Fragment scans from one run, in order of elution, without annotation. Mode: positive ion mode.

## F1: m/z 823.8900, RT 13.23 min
86.0971 2
92.1127 6
166.0532 4
565.6405 2
690.3583 50
691.3616 100
692.3635 35
693.3674 6

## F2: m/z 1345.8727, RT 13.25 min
105.9475 2
353.0147 2
449.1312 2
523.2060 2
574.6896 2
678.4329 2
691.4435 5
759.5370 2
956.5291 2
1061.6366 2
1345.8759 100

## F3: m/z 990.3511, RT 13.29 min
97.9840 2
100.0641 2
170.1785 3
458.4448 3
721.9880 3
890.9415 4
988.3564 29
990.3542 100

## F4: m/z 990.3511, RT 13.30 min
115.0870 3
312.2559 3
651.7522 4
990.3503 100

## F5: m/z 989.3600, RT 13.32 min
356.2427 4
703.6373 4
961.3723 6
962.3818 5
989.3555 100

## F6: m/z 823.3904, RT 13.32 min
166.0534 11
279.1370 8
664.3776 4
690.3586 100
691.3621 72
692.3649 18
693.3688 3
705.3331 4
715.3193 5
733.3267 5
821.4537 25

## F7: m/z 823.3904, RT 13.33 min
166.0535 22
205.0637 2
279.1378 20
280.1426 3
318.1484 8
337.9992 2
389.1858 2
410.4485 2
422.1091 2
449.2499 2
481.2809 3
592.2527 3
665.3925 3
690.3542 18
691.3611 100
692.3663 41
693.3678 3
705.3371 3
706.3354 3
715.3195 13
716.3229 5
733.3318 13
734.3405 4

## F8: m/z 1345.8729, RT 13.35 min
374.7230 1
433.0921 1
677.4237 2
691.4469 6
941.7186 1
1061.6399 4
1345.8761 100

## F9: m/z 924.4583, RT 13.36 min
90.9464 5
91.9536 6
92.1127 21
96.8731 5
164.0469 5
216.0749 5
232.0109 5
316.0741 5
336.1626 5
349.0305 5
482.3656 6
924.4579 100

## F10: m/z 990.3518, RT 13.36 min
92.1127 15
113.0718 4
173.0724 3
180.8870 4
231.7737 4
324.7417 4
566.7429 5
596.6243 4
762.5269 4
990.3531 100

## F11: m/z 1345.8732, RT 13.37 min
134.0036 4
157.9967 5
518.6517 4
677.4315 4
678.4377 7
691.4429 6
711.9018 4
755.5133 4
1062.6494 5
1345.8743 100

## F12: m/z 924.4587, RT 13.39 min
151.1178 4
441.1217 3
649.8419 3
924.4578 100

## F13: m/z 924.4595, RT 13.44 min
92.1125 26
262.7882 6
296.1215 7
393.2854 6
924.4597 100

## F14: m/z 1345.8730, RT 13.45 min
100.1126 3
135.8192 2
138.8847 3
170.8082 2
220.2242 2
282.7363 3
305.3552 2
312.2274 3
346.7017 2
410.0943 4
582.1747 3
677.4314 3
691.4370 4
692.4423 3
720.2950 3
722.3146 10
755.2312 3
1345.8755 100

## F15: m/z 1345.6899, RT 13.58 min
100.1127 83
156.1019 16
241.1926 16
253.1896 9
312.2277 100
313.2289 14
318.1421 11
380.2900 19
408.0911 48
409.0935 11
410.0900 46
539.2607 37
580.1750 12
582.1816 15
666.3646 13
691.4443 15
695.2589 14
718.2974 26
719.2910 12
720.3018 71
721.3068 41
722.2990 58
746.2820 14
748.2803 35
764.2951 37
765.3014 19
766.2967 67
878.3854 13
879.3862 18

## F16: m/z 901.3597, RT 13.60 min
70.0659 4
115.0871 8
460.2205 5
543.2719 4
563.2645 2
577.2778 14
591.2876 2
605.2725 12
619.2895 2
719.3552 4
768.2695 39
769.2711 28
770.2684 100
771.2708 38
772.2743 2

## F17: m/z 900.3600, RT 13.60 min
115.0872 2
577.2784 4
605.2729 5
744.2960 4
768.2697 79
769.2736 36
770.2682 100
771.2697 23

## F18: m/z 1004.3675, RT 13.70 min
92.1056 10
115.0874 3
184.0736 2
196.2085 2
254.2581 2
268.3208 3
316.9084 2
543.8170 2
588.2175 3
1002.3640 47
1004.3679 100

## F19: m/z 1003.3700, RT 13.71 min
70.0661 7
115.0869 6
727.1130 4
976.3826 5
1001.3470 6
1003.3752 100

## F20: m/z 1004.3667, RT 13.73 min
823.5120 2
976.3582 3
1004.3685 100

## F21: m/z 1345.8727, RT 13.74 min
105.8748 2
265.2775 2
677.4287 5
691.4521 7
692.4437 4
929.2931 3
1061.6379 4
1062.6451 4
1345.8752 100

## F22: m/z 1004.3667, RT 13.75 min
70.0661 3
109.1431 3
115.0869 3
384.0640 3
735.8543 4
809.6354 3
835.9101 3
976.3713 3
1004.3698 100

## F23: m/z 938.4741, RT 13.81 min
92.1129 11
263.7287 5
384.8580 5
938.4779 100

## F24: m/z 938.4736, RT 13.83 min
67.9733 5
133.0657 5
213.0316 5
269.0242 5
392.4807 7
577.2774 5
601.3938 5
938.4744 100

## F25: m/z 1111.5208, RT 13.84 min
115.0870 16
132.1020 18
182.1548 7
193.1333 5
200.1397 15
214.1561 5
221.1286 14
280.1309 46
281.1341 5
308.1255 100
309.1297 29
339.1429 5
365.1214 5
365.1850 5
393.1792 31
394.1808 7
403.1996 5
407.1941 18
446.2056 4
460.2207 5
543.2700 7
559.2654 5
563.2632 20
564.2593 7
573.2416 5
574.2454 5
577.2743 34
578.2791 14
587.2618 17
588.2609 6
591.2551 21
592.2595 8
605.2711 32
606.2740 28
705.3342 5
720.3471 8

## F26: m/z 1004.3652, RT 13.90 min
78.0689 1
115.0869 1
176.9995 2
264.8797 2
265.0991 2
324.9280 2
453.2057 2
459.4925 2
493.8498 2
597.4437 2
663.7751 3
718.3561 2
958.3532 2
977.3734 2
1002.3685 43
1004.3698 100

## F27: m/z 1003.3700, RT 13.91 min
113.9295 3
115.0871 3
130.9072 4
215.8271 4
239.1843 3
295.7218 3
398.2646 3
552.9732 3
575.2677 4
755.1911 4
1003.3727 100

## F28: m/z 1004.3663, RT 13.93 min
115.0867 3
178.0231 3
187.1400 3
1004.3707 100

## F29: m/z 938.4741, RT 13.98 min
152.0934 6
274.8297 5
325.2764 5
410.7783 6
431.0409 6
938.4725 100

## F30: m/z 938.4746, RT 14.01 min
89.8702 3
92.1056 14
346.7409 3
482.2254 4
906.3167 4
938.4766 100

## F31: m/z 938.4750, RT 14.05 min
85.8975 5
92.1047 15
111.9094 5
183.9469 6
245.3058 5
466.9009 5
887.7974 6
938.4756 100

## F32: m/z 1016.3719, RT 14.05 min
81.0062 3
115.0872 6
233.2087 4
270.1239 6
368.1452 4
464.0837 4
476.6854 4
535.0245 4
575.2563 4
603.2562 5
1016.3732 100

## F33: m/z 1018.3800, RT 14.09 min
92.1129 10
115.0874 5
221.1271 4
359.8901 3
444.3846 3
603.2602 4
681.0583 3
685.1710 3
722.7029 4
1016.3807 46
1018.3851 100

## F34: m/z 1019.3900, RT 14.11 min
131.0532 3
355.0430 3
710.1541 3
754.6402 3
992.3942 4
1017.3876 38
1019.3875 100

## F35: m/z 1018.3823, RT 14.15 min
72.0236 2
92.1127 13
136.8957 2
357.1349 3
652.9881 3
962.4107 3
991.3987 4
1018.3838 100

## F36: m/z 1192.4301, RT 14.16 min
92.1132 17
105.1067 6
115.0867 7
151.1223 8
173.0714 12
200.1398 13
207.1125 9
214.1539 6
270.1229 11
280.1310 56
281.1353 9
308.1263 100
309.1282 10
371.1742 7
394.1856 8
407.1966 23
408.1998 7
446.2068 8
447.1416 7
543.2319 10
561.2444 13
562.2525 10
575.2607 9
589.2471 9
643.1666 9
653.1555 11
667.1660 8
671.1597 24
703.3188 13
774.5547 7

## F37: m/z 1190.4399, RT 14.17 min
92.1122 9
115.0871 7
173.0712 12
182.1541 5
200.1393 5
207.1130 6
214.1556 12
221.1291 5
225.1026 6
270.1232 12
280.1307 56
281.1340 6
308.1257 100
309.1288 10
371.1747 7
379.2017 6
385.1862 5
389.1852 4
393.1777 18
407.1930 26
543.2347 16
557.2526 6
561.2447 22
575.2648 7
589.2420 12
590.2461 6
603.2530 7
642.1716 4
651.1625 5
652.1473 5
653.1585 6
655.1859 5
669.1682 17
671.1611 13
683.1816 13
703.3209 12

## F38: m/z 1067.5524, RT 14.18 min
174.0524 6
260.8548 6
346.0551 7
590.4364 7
755.1772 8
948.2144 6
1067.5594 100

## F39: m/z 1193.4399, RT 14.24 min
92.1060 10
115.0871 15
169.1338 6
173.0714 8
207.1133 7
214.1553 7
221.1287 8
270.1241 7
280.1310 74
281.1336 7
308.1257 100
309.1302 25
371.1710 7
379.1999 14
385.1860 7
389.1826 6
393.1797 25
407.1972 25
543.2367 22
544.2321 5
557.2493 7
561.2449 16
562.2497 8
576.2639 6
589.2387 8
603.2570 7
639.1702 6
643.1710 6
653.1514 15
671.1624 25
672.1654 20
685.1801 23
686.1810 14
686.2979 6
703.3185 5
785.2452 8

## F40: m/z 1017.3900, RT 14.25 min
92.1044 3
115.0870 2
195.9273 2
281.2080 2
389.2863 2
397.4023 2
640.4568 2
744.4277 2
883.9908 2
946.4115 3
988.3842 4
990.3746 7
1017.3890 100

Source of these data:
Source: Theonella swinhoei
Instrument: Q Exactive
Preparation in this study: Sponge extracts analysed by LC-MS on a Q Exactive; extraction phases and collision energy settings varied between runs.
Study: Theonella swinhoei (white chemotype)
MassIVE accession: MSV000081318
